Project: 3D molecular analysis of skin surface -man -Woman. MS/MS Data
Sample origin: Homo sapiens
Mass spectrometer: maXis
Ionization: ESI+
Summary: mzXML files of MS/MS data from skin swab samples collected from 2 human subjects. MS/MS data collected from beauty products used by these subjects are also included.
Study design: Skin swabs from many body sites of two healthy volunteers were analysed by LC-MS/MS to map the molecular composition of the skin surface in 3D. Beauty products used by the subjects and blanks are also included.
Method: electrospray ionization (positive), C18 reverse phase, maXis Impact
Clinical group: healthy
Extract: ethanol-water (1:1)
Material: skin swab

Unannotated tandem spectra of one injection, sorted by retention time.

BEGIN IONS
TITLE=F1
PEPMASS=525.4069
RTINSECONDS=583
248.179 8
297.325 12
389.185 15
393.338 9
458.861 9
478.872 11
482.306 10
489.298 9
522.598 27
522.666 9
523.381 11
523.597 35
523.863 11
525.411 100
END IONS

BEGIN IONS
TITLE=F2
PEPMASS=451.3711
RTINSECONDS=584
226.949 34
243.940 36
256.972 53
315.006 31
381.291 30
383.310 31
413.263 38
415.252 32
431.789 38
448.291 33
449.199 32
449.290 33
449.349 33
451.373 100
END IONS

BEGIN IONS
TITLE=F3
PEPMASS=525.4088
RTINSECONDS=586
149.009 15
216.926 15
253.056 12
265.956 14
285.960 14
299.357 12
320.863 12
430.991 11
481.388 13
482.695 14
490.297 17
522.601 100
523.600 49
525.409 94
END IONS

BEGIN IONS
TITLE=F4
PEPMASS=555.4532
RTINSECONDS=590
197.013 65
217.046 100
226.951 76
228.231 65
270.982 67
420.903 87
516.532 82
533.600 80
537.030 96
540.884 67
552.156 76
552.369 87
553.288 80
553.881 93
END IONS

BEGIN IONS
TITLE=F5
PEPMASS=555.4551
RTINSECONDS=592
226.956 23
270.976 15
271.878 17
286.919 16
422.893 16
464.277 17
474.944 16
490.499 15
522.764 16
551.679 17
552.648 23
552.693 18
553.405 21
555.457 100
END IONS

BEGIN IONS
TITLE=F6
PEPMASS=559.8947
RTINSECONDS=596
158.960 21
226.964 28
268.956 25
270.980 23
283.261 24
301.049 26
352.896 21
352.993 23
392.154 21
422.870 23
491.143 21
532.842 26
557.924 25
559.893 100
END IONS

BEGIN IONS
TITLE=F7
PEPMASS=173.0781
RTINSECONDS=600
75.669 44
131.259 6
151.365 5
159.711 36
173.080 100
END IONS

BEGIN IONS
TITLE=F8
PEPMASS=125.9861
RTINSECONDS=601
76.089 32
105.952 29
108.071 38
110.003 26
124.087 100
END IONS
